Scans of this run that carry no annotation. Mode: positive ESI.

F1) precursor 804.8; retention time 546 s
135.8/0.185,141.4/0.164,159.0/0.217,193.1/0.157,224.7/0.146,227.0/1.000,229.0/0.164,270.0/0.142,284.9/0.157,288.1/0.189,299.9/0.178,329.2/0.149,332.9/0.157,362.9/0.235,430.9/0.167,524.8/0.157,566.9/0.206,575.4/0.167,617.5/0.157,673.7/0.146,801.5/0.167,802.0/0.160

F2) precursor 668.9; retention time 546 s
108.0/0.401,129.9/0.328,159.0/0.993,205.2/0.314,227.0/1.000,255.9/0.314,266.0/0.321,296.0/0.343,298.9/0.314,309.3/0.350,357.1/0.387,362.9/0.715,384.4/0.343,419.2/0.321,441.2/0.372,461.2/0.372,485.8/0.336,595.4/0.314,644.1/0.321,644.7/0.314,648.1/0.328,653.5/0.321

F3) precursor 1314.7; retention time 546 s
56.0/0.252,83.6/0.199,159.0/0.451,227.0/1.000,294.9/0.385,362.9/0.314,366.9/0.195,430.9/0.734,431.9/0.199,442.2/0.190,499.0/0.190,566.9/0.314,567.9/0.186,634.9/0.456,639.0/0.186,702.9/0.239,770.8/0.239,908.8/0.203,931.4/0.248,1015.2/0.195,1024.9/0.190,1208.8/0.199

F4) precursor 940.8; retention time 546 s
46.6/0.199,53.9/0.190,71.0/0.247,119.5/0.212,143.3/0.195,159.0/0.238,159.0/0.251,164.3/0.221,227.0/1.000,228.0/0.221,235.1/0.190,263.1/0.286,329.2/0.381,362.9/0.277,363.9/0.225,397.2/0.203,434.9/0.208,464.9/0.264,540.9/0.212,635.3/0.212,742.6/0.203,932.9/0.199

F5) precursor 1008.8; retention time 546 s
46.0/0.196,58.6/0.196,84.8/0.208,93.1/0.176,160.0/0.180,189.1/0.188,226.7/0.192,227.0/1.000,322.1/0.176,362.9/0.204,433.9/0.176,498.9/0.204,566.9/0.216,594.3/0.204,614.9/0.180,701.6/0.184,713.8/0.176,724.9/0.232,804.2/0.204,832.9/0.236,840.8/0.176,941.8/0.200

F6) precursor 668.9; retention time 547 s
49.5/0.194,75.5/0.179,94.0/0.157,159.0/0.227,191.1/0.183,227.0/1.000,230.9/0.267,252.9/0.161,301.2/0.157,329.3/0.187,357.2/0.161,362.9/0.260,375.2/0.194,436.9/0.161,464.2/0.183,505.1/0.157,526.7/0.187,625.9/0.165,634.4/0.165,636.4/0.190,664.9/0.176,666.6/0.165

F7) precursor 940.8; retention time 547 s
78.4/0.198,132.9/0.190,158.3/0.182,159.0/0.360,227.0/1.000,229.5/0.174,233.1/0.178,240.7/0.194,362.9/0.450,363.0/0.229,369.9/0.182,430.9/0.209,432.9/0.213,434.9/0.190,434.9/0.190,498.9/0.209,634.9/0.256,669.6/0.182,746.8/0.182,747.5/0.186,796.7/0.252,939.1/0.240

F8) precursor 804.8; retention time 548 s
135.0/0.167,183.4/0.163,227.0/1.000,227.0/0.257,228.0/0.293,275.2/0.163,294.9/0.167,298.9/0.293,329.2/0.192,362.9/0.594,430.9/0.286,467.3/0.192,499.8/0.170,502.9/0.225,562.8/0.181,570.7/0.192,583.4/0.188,586.8/0.177,653.1/0.174,686.4/0.192,778.2/0.170,802.0/0.181

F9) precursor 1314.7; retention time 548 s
88.9/0.174,98.6/0.198,115.5/0.263,159.0/0.174,226.9/1.000,274.2/0.215,275.4/0.206,330.3/0.215,362.9/0.510,403.4/0.178,430.9/0.797,498.9/0.211,566.9/0.263,635.0/0.182,702.8/0.283,767.6/0.174,861.6/0.182,926.2/0.182,973.0/0.186,1000.3/0.182,1052.7/0.174,1253.1/0.194

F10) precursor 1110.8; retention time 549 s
49.1/0.142,68.2/0.114,105.9/0.133,150.6/0.109,226.9/0.116,227.0/1.000,229.0/0.128,242.9/0.240,362.9/0.360,363.9/0.156,367.2/0.128,430.9/0.388,431.9/0.130,498.9/0.435,566.9/0.258,570.9/0.137,634.9/0.265,702.4/0.144,812.9/0.158,838.8/0.151,985.6/0.109,1028.3/0.146

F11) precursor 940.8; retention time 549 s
48.9/0.209,62.5/0.195,115.0/0.223,135.0/0.209,135.5/0.227,159.0/1.000,161.9/0.191,216.9/0.191,227.0/0.827,230.9/0.209,363.2/0.245,397.0/0.218,408.2/0.205,420.9/0.232,430.9/0.314,431.0/0.304,498.9/0.236,564.4/0.200,577.8/0.195,583.3/0.264,585.6/0.209,940.6/0.209

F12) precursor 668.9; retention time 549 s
101.0/0.241,142.9/0.192,159.0/0.754,186.1/0.214,226.9/1.000,227.0/0.192,228.0/0.237,229.0/0.196,283.3/0.214,307.6/0.210,329.3/0.205,355.2/0.201,362.9/0.219,420.9/0.219,430.9/0.393,448.1/0.245,599.5/0.192,624.4/0.210,629.1/0.281,634.4/0.205,648.4/0.210,666.4/0.201

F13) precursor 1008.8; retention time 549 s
77.2/0.203,159.0/0.347,160.0/0.177,195.7/0.196,227.0/1.000,236.1/0.207,294.9/0.325,311.3/0.184,357.3/0.162,362.9/0.410,420.9/0.188,422.5/0.277,432.9/0.159,465.2/0.170,555.4/0.162,702.8/0.162,702.9/0.251,707.3/0.192,766.7/0.162,798.6/0.162,838.9/0.181,977.8/0.188

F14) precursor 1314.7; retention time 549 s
107.0/0.255,118.8/0.321,128.2/0.272,130.2/0.288,159.0/0.598,189.6/0.245,227.0/1.000,227.9/0.277,242.9/0.326,362.9/0.734,430.9/0.543,457.3/0.239,566.9/0.457,634.9/0.413,660.9/0.266,702.9/0.478,770.9/0.261,772.9/0.266,774.0/0.250,816.1/0.250,822.2/0.245,1253.6/0.250

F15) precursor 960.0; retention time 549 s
120.8/0.245,133.0/0.281,159.0/0.270,162.9/0.317,216.9/0.263,227.0/1.000,264.9/0.270,271.0/0.275,375.3/0.258,388.8/0.245,430.9/0.347,434.9/0.245,447.3/0.245,455.4/0.299,501.4/0.245,522.4/0.245,539.4/0.258,544.2/0.293,559.6/0.251,685.6/0.329,725.5/0.251,957.9/0.263

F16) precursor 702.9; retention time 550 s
54.0/0.056,76.4/0.047,86.6/0.048,91.0/0.095,137.4/0.054,157.6/0.055,159.0/0.953,159.0/0.049,160.0/0.067,227.0/1.000,228.0/0.058,229.0/0.051,294.9/0.118,327.1/0.051,362.9/0.101,363.0/0.049,430.9/0.057,436.3/0.048,467.3/0.054,527.3/0.057,607.4/0.055,665.4/0.062

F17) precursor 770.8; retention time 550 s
46.5/0.061,48.1/0.053,50.9/0.060,92.5/0.057,143.2/0.066,153.4/0.056,159.0/0.390,173.9/0.055,196.0/0.060,204.1/0.056,207.1/0.055,222.5/0.056,227.0/1.000,228.0/0.098,294.9/0.108,298.9/0.062,362.9/0.196,430.9/0.338,566.9/0.082,569.4/0.054,746.8/0.063,767.7/0.080

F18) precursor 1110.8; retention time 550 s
159.0/0.255,199.0/0.106,199.7/0.111,212.3/0.106,227.0/1.000,227.9/0.144,294.9/0.196,295.0/0.104,362.9/0.903,369.8/0.118,430.9/0.453,431.9/0.318,432.9/0.177,465.2/0.104,498.9/0.264,566.9/0.226,566.9/0.229,697.1/0.104,703.2/0.104,706.3/0.132,1014.5/0.104,1052.9/0.104

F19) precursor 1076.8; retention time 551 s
58.1/0.149,135.1/0.177,159.0/0.326,174.9/0.174,227.0/1.000,228.0/0.283,294.9/0.134,304.9/0.140,308.5/0.137,355.2/0.124,362.7/0.152,362.9/0.230,376.4/0.149,430.9/0.137,481.2/0.130,634.9/0.124,635.4/0.130,648.6/0.171,664.9/0.143,685.2/0.130,827.7/0.121,932.8/0.143

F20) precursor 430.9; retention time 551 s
45.1/0.145,59.4/0.149,91.0/0.227,108.5/0.141,121.1/0.125,156.9/0.180,159.0/1.000,160.0/0.129,184.9/0.149,187.1/0.180,215.1/0.161,218.5/0.192,226.9/0.153,277.8/0.129,311.3/0.129,311.3/0.161,327.2/0.204,361.3/0.125,364.9/0.141,429.2/0.137,429.3/0.137,429.4/0.200

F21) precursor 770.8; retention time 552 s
66.7/0.045,85.1/0.046,97.8/0.051,115.7/0.042,141.0/0.043,145.0/0.051,145.3/0.044,149.4/0.056,150.2/0.069,153.3/0.046,159.0/0.331,160.0/0.047,176.4/0.056,205.1/0.052,227.0/1.000,227.0/0.043,228.0/0.058,228.1/0.046,294.9/0.125,362.9/0.192,430.9/0.083,434.9/0.044

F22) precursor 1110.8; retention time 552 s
47.0/0.132,91.0/0.127,140.3/0.110,159.0/0.339,161.0/0.117,227.0/1.000,227.0/0.112,228.0/0.120,301.2/0.110,362.9/0.507,363.9/0.200,430.6/0.127,430.9/0.522,498.9/0.232,502.9/0.129,505.3/0.132,566.9/0.195,704.8/0.124,778.8/0.120,795.8/0.112,812.7/0.112,898.7/0.120

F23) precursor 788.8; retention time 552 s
62.4/0.270,159.0/0.724,227.0/1.000,242.9/0.335,292.1/0.283,378.9/0.290,399.9/0.296,420.8/0.322,433.3/0.283,435.3/0.322,465.2/0.290,467.1/0.349,523.1/0.375,565.3/0.309,565.5/0.316,608.9/0.283,758.0/0.316,769.2/0.421,785.5/0.329,786.1/0.309,786.5/0.303,788.7/0.388

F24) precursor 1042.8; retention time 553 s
65.6/0.207,151.9/0.231,159.0/0.251,165.1/0.219,183.8/0.187,190.9/0.231,227.0/1.000,227.9/0.275,294.9/0.183,297.0/0.195,308.9/0.187,362.9/0.478,430.9/0.426,465.2/0.203,498.9/0.657,541.5/0.199,566.9/0.275,677.7/0.187,697.6/0.207,732.8/0.179,906.9/0.203,1041.3/0.203

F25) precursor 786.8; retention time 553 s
87.4/0.260,135.7/0.254,139.4/0.308,174.9/0.249,201.0/0.320,214.9/0.314,227.0/1.000,242.9/0.432,242.9/0.302,244.9/0.266,256.2/0.278,298.9/0.243,330.9/0.308,362.9/0.290,378.9/0.254,406.8/0.290,458.8/0.266,465.2/0.385,589.4/0.260,606.8/0.284,719.7/0.266,786.8/0.254

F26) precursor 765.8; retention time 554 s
60.0/0.240,82.1/0.195,134.7/0.225,159.0/0.576,226.9/0.191,227.0/1.000,297.3/0.176,298.9/0.164,347.7/0.176,361.3/0.183,362.9/0.206,430.9/0.156,434.9/0.164,477.7/0.164,480.8/0.176,487.3/0.156,522.8/0.149,527.2/0.153,605.1/0.191,740.8/0.202,751.5/0.149,766.0/0.153

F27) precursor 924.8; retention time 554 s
66.3/0.232,71.8/0.245,135.0/0.208,159.0/0.203,174.9/0.212,227.0/0.340,242.9/0.436,263.1/0.203,267.0/0.216,289.4/0.228,398.9/0.257,434.0/0.203,453.9/0.212,465.2/0.203,475.8/0.220,790.0/0.224,792.7/0.203,871.9/0.203,878.4/0.208,920.8/0.216,922.0/1.000,923.0/0.212

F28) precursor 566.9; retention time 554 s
55.5/0.167,91.0/0.143,106.9/0.132,142.6/0.153,156.9/0.118,157.1/0.143,159.0/1.000,173.1/0.167,179.0/0.112,227.0/0.749,229.0/0.115,230.9/0.153,252.9/0.143,266.3/0.139,270.9/0.129,310.3/0.129,324.1/0.178,387.9/0.150,412.8/0.164,434.9/0.112,460.8/0.122,523.3/0.108

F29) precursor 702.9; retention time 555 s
116.9/0.126,130.1/0.141,159.0/0.374,183.2/0.156,227.0/1.000,228.0/0.171,275.8/0.177,294.9/0.135,330.9/0.156,345.2/0.150,362.9/0.250,417.0/0.159,429.3/0.126,484.8/0.126,554.4/0.153,563.4/0.135,603.4/0.126,636.7/0.129,639.5/0.138,651.7/0.132,684.5/0.174,699.6/0.126

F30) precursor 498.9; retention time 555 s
52.9/0.268,90.4/0.312,91.0/0.362,138.9/0.188,159.0/1.000,160.0/0.435,162.9/0.413,164.9/0.341,173.1/0.297,184.9/0.203,218.9/0.587,226.9/0.565,230.9/0.420,351.2/0.326,363.1/0.341,363.2/0.333,434.9/0.203,483.4/0.217,496.3/0.326,497.4/0.210,497.4/0.326,499.3/0.261

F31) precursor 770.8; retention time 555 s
48.2/0.094,107.1/0.096,123.1/0.130,136.9/0.098,159.0/0.396,165.8/0.119,211.2/0.098,227.0/1.000,230.9/0.098,329.2/0.125,350.8/0.096,362.9/0.128,363.3/0.098,397.2/0.092,421.2/0.092,430.9/0.134,431.0/0.116,621.4/0.101,701.4/0.116,703.5/0.094,769.2/0.103,770.6/0.116

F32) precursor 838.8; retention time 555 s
53.1/0.149,96.5/0.161,159.0/0.484,227.0/1.000,227.4/0.119,227.9/0.125,294.9/0.161,317.9/0.137,329.2/0.227,330.3/0.125,362.9/0.182,363.9/0.134,397.2/0.131,430.9/0.227,432.9/0.149,446.3/0.119,471.4/0.131,534.7/0.122,562.4/0.119,635.2/0.125,692.7/0.119,751.6/0.122

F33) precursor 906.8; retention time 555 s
87.6/0.126,161.0/0.172,165.3/0.123,221.2/0.129,227.0/1.000,271.2/0.135,294.9/0.215,295.0/0.129,306.9/0.150,329.2/0.144,362.9/0.288,376.2/0.135,430.9/0.261,446.8/0.147,476.2/0.147,498.9/0.138,498.9/0.135,500.9/0.117,720.7/0.141,749.8/0.123,781.8/0.138,869.8/0.166

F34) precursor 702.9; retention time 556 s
94.9/0.316,138.9/0.287,155.0/0.218,159.0/0.684,165.9/0.236,220.9/0.264,226.9/1.000,315.9/0.224,329.2/0.218,360.9/0.253,362.9/0.276,362.9/0.224,371.2/0.230,392.6/0.264,401.1/0.236,430.9/0.230,454.9/0.299,475.6/0.305,525.4/0.253,602.8/0.247,632.9/0.230,702.7/0.218

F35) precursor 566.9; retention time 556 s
63.7/0.203,100.5/0.167,141.0/0.208,159.0/1.000,182.0/0.318,189.0/0.161,226.1/0.198,227.0/0.422,278.9/0.198,283.3/0.198,284.9/0.224,367.1/0.161,368.9/0.188,384.3/0.167,467.8/0.240,495.8/0.182,525.2/0.224,533.3/0.240,565.3/0.193,565.3/0.193,566.7/0.307,567.1/0.250

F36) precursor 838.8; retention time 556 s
87.1/0.164,91.0/0.176,134.0/0.152,151.2/0.188,159.0/0.160,160.0/0.156,227.0/1.000,262.9/0.180,287.0/0.152,294.9/0.312,319.1/0.180,328.6/0.172,329.2/0.152,362.9/0.287,408.8/0.160,430.9/0.262,432.9/0.184,466.2/0.193,526.5/0.168,556.8/0.176,641.6/0.213,822.5/0.160

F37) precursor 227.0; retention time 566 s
45.3/0.308,51.3/0.567,85.0/0.356,98.0/0.298,120.9/0.279,132.9/0.308,134.9/0.279,140.9/1.000,145.0/0.606,149.9/0.394,156.9/0.375,157.0/0.519,160.9/0.442,167.0/0.298,168.9/0.461,175.0/0.394,178.5/0.471,193.9/0.394,194.9/0.442,207.0/0.356,211.0/0.596,218.9/0.336

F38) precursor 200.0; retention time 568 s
48.0/0.602,92.3/0.473,113.7/0.473,114.0/0.516,116.9/0.505,121.0/0.882,122.9/0.495,129.0/0.548,138.9/0.505,139.0/0.677,140.9/0.581,142.5/0.602,147.9/0.484,152.9/0.559,159.0/0.495,164.0/0.602,165.0/0.624,170.9/0.516,175.0/1.000,176.0/0.538,177.0/0.505,178.9/0.624

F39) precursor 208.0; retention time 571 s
109.2/0.114,121.0/1.000,127.0/0.371,139.0/0.229,141.0/0.371,157.0/0.467,159.0/0.514,160.4/0.428,160.9/0.428,163.9/0.476,167.0/0.409,167.9/0.362,177.0/0.276,178.9/0.333,193.0/0.333,194.9/0.419

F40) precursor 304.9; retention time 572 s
97.8/0.159,114.5/0.181,163.9/0.173,171.9/0.252,172.9/0.195,197.0/0.159,209.9/0.181,212.9/0.265,232.9/0.208,236.9/0.234,236.9/0.195,237.8/0.190,237.9/0.323,238.9/0.181,247.0/0.177,247.9/0.195,255.9/0.168,257.4/0.279,263.9/1.000,263.9/0.164,265.9/0.177,283.9/0.226

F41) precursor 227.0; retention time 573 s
66.6/0.439,92.7/0.571,117.0/0.406,119.4/0.539,120.0/0.494,123.0/0.561,134.9/0.494,139.0/0.406,142.0/0.461,144.4/0.461,149.0/0.670,155.9/0.714,157.0/0.406,167.0/0.517,167.9/0.450,175.0/1.000,185.0/0.494,187.4/0.527,191.9/0.494,196.4/0.583,201.9/0.517,212.9/0.527

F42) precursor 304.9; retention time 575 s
98.0/0.427,98.0/0.375,103.6/0.448,107.0/0.360,135.1/0.323,163.7/0.448,171.9/0.353,209.9/0.404,215.0/0.456,224.9/0.397,227.9/0.500,228.4/0.441,228.9/0.353,245.9/0.368,246.9/0.360,255.9/0.287,256.9/0.441,261.9/0.302,262.9/0.346,263.9/1.000,264.9/0.654,269.9/0.316

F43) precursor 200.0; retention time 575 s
93.6/0.310,97.9/0.342,99.1/0.290,102.0/0.335,106.3/0.297,114.0/0.471,119.0/0.413,121.0/0.290,122.9/0.303,123.9/0.400,134.0/0.297,138.9/0.355,139.0/0.335,141.0/0.555,142.9/0.310,157.0/0.562,159.0/1.000,168.9/0.323,175.0/0.522,176.0/0.413,177.0/0.374,194.9/0.316

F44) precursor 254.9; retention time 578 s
63.3/0.549,140.9/0.967,143.0/0.517,149.1/0.461,163.9/0.549,166.9/0.626,167.0/0.539,167.9/0.714,168.9/0.483,178.9/0.747,183.9/0.461,185.9/0.483,185.9/0.615,195.9/0.659,198.9/0.714,203.9/0.967,210.9/0.494,216.9/1.000,216.9/0.824,217.9/0.637,234.9/0.736,253.0/0.505

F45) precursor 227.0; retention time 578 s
47.1/0.269,84.8/0.324,102.0/0.435,105.0/0.627,121.0/0.372,128.9/0.303,139.0/0.593,141.0/0.345,142.4/0.345,146.0/0.338,157.0/0.338,164.9/0.400,167.9/0.345,168.9/0.359,175.0/1.000,182.0/0.379,185.0/0.517,186.0/0.476,192.4/0.317,200.9/0.483,203.0/0.297,203.9/0.400

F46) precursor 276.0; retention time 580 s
45.1/0.179,54.6/0.182,61.0/0.190,75.8/0.175,117.9/0.186,147.9/0.186,165.9/0.304,166.6/0.194,168.9/0.342,183.9/0.764,185.9/0.186,190.1/0.171,194.9/0.186,198.9/0.456,208.9/0.240,216.9/0.540,225.4/0.194,234.4/0.182,235.0/1.000,236.9/0.202,245.9/0.182,253.0/0.308

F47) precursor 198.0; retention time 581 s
49.0/0.309,56.6/0.309,79.6/0.321,98.0/0.284,105.3/0.302,120.9/0.309,121.0/0.315,134.9/0.605,139.0/0.444,139.9/0.364,141.0/0.969,147.8/0.290,149.0/0.315,154.0/0.315,157.0/1.000,158.0/0.376,159.0/0.747,175.0/0.827,176.5/0.315,177.0/0.759,177.0/0.321,195.0/0.302

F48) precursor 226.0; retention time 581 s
45.9/0.209,61.8/0.243,89.1/0.215,96.9/0.220,105.0/0.232,121.0/0.254,135.0/0.243,139.0/0.525,142.4/0.282,150.7/0.271,151.9/0.249,155.6/0.266,157.0/1.000,161.9/0.237,167.0/0.220,173.9/0.271,175.0/0.435,178.4/0.390,178.9/0.339,185.0/0.254,194.9/0.249,210.0/0.333

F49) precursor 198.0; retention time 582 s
66.3/0.250,71.1/0.241,91.8/0.259,98.0/0.273,112.4/0.315,115.6/0.269,121.0/0.963,123.0/0.940,129.8/0.241,134.9/0.542,139.0/1.000,140.0/0.282,141.0/0.801,151.9/0.255,157.0/0.431,157.0/0.264,159.0/0.727,175.0/0.861,175.6/0.241,176.0/0.241,177.0/0.514,182.9/0.273

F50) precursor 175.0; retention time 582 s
56.1/0.370,56.1/0.120,90.1/0.350,92.6/0.290,107.0/0.410,121.0/0.470,132.0/0.380,135.0/0.390,135.8/0.190,138.9/0.480,139.0/0.460,141.0/0.320,142.4/0.280,151.0/0.360,156.9/0.180,157.0/1.000,157.2/0.200,159.0/0.410,159.0/0.400,159.1/0.420,175.0/0.450

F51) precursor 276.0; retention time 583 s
132.9/0.281,133.9/0.205,142.8/0.221,153.0/0.237,158.9/0.221,165.9/0.333,167.9/0.253,168.9/0.245,177.9/0.205,178.9/0.434,180.9/0.458,183.9/1.000,193.9/0.209,198.9/0.566,199.5/0.209,214.9/0.201,216.9/0.510,218.0/0.205,223.9/0.229,231.9/0.209,233.9/0.257,235.0/0.751

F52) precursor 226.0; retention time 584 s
53.7/0.385,83.4/0.394,85.4/0.410,100.9/0.410,105.0/0.418,117.9/0.344,118.0/0.353,118.9/0.484,121.0/0.983,123.9/0.402,132.9/0.443,139.0/0.361,157.0/1.000,167.0/0.344,169.4/0.426,175.0/0.942,177.5/0.533,178.9/0.385,185.0/0.598,190.0/0.492,194.9/0.418,218.9/0.361

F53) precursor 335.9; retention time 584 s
89.1/0.573,110.9/0.521,210.1/0.552,221.9/0.427,224.9/0.604,236.9/0.510,258.9/0.844,260.9/0.427,276.9/0.750,277.4/0.448,278.9/0.552,286.9/0.510,287.9/0.448,290.9/1.000,294.9/0.906,294.9/0.427,299.9/0.490,307.4/0.521,307.9/0.490,309.9/0.677,317.9/0.479,325.9/0.562

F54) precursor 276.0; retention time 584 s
58.2/0.175,58.4/0.221,108.3/0.175,116.4/0.175,118.0/0.196,134.9/0.443,180.9/0.239,183.9/0.361,187.9/0.207,189.9/0.225,198.9/0.654,199.9/0.350,201.9/0.179,209.1/0.182,211.9/0.193,213.9/0.179,216.9/0.618,229.9/0.207,234.9/1.000,236.9/0.204,240.9/0.179,249.9/0.200

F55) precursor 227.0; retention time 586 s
53.5/0.434,100.9/1.000,111.8/0.415,112.3/0.585,120.9/0.425,121.0/0.462,129.0/0.566,135.9/0.490,136.9/0.462,139.0/0.434,140.0/0.490,145.9/0.415,148.0/0.623,155.9/0.443,157.0/0.481,167.0/0.434,167.9/0.472,168.0/0.594,168.9/0.425,174.5/0.613,185.0/0.660,190.0/0.434

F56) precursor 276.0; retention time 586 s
88.1/0.169,106.6/0.164,160.9/0.225,165.9/0.164,168.9/0.181,169.9/0.147,180.9/0.183,183.9/0.397,193.9/0.172,196.9/0.167,198.9/0.400,201.9/0.142,215.4/0.167,216.9/0.542,218.9/0.142,218.9/0.233,221.9/0.150,232.5/0.164,234.9/1.000,235.9/0.164,238.9/0.156,252.9/0.144

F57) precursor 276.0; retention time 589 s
133.9/0.210,134.9/0.154,158.9/0.135,159.1/0.146,161.9/0.132,162.8/0.156,162.9/0.135,165.9/0.245,168.9/0.129,171.9/0.151,180.9/0.137,183.9/0.356,185.9/0.148,194.2/0.129,194.9/0.218,198.9/0.623,201.9/0.164,203.9/0.175,216.9/0.528,226.9/0.167,235.0/1.000,253.0/0.143

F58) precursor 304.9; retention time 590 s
156.1/0.245,161.9/0.202,162.9/0.216,172.9/0.284,178.9/0.298,202.9/0.216,209.9/0.336,211.9/0.312,227.9/0.389,228.9/0.221,229.9/0.236,236.9/0.260,237.9/0.250,238.9/0.236,238.9/0.207,239.9/0.365,245.9/0.442,253.1/0.236,255.9/0.207,261.9/0.197,263.9/1.000,264.9/0.231

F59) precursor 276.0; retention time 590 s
46.8/0.192,64.6/0.171,135.0/0.168,150.9/0.162,165.9/0.216,167.9/0.183,168.9/0.281,178.9/0.192,180.9/0.262,181.0/0.198,183.9/0.408,185.9/0.162,193.9/0.162,198.9/0.469,204.4/0.186,205.9/0.162,208.9/0.189,213.9/0.308,216.9/0.646,217.9/0.183,235.0/1.000,254.0/0.204

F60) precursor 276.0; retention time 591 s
132.9/0.285,134.3/0.222,134.9/0.235,153.0/0.240,165.9/0.290,166.9/0.262,177.9/0.222,180.9/0.235,183.9/0.312,184.9/0.281,198.9/0.643,200.9/0.253,201.9/0.357,208.9/0.389,210.0/0.231,216.9/0.493,217.0/0.244,217.9/0.276,218.9/0.222,230.9/0.222,233.9/0.253,235.0/1.000

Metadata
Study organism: Actinomyces
Instrument: maXis
Dataset: ICBG Stuffs Upload
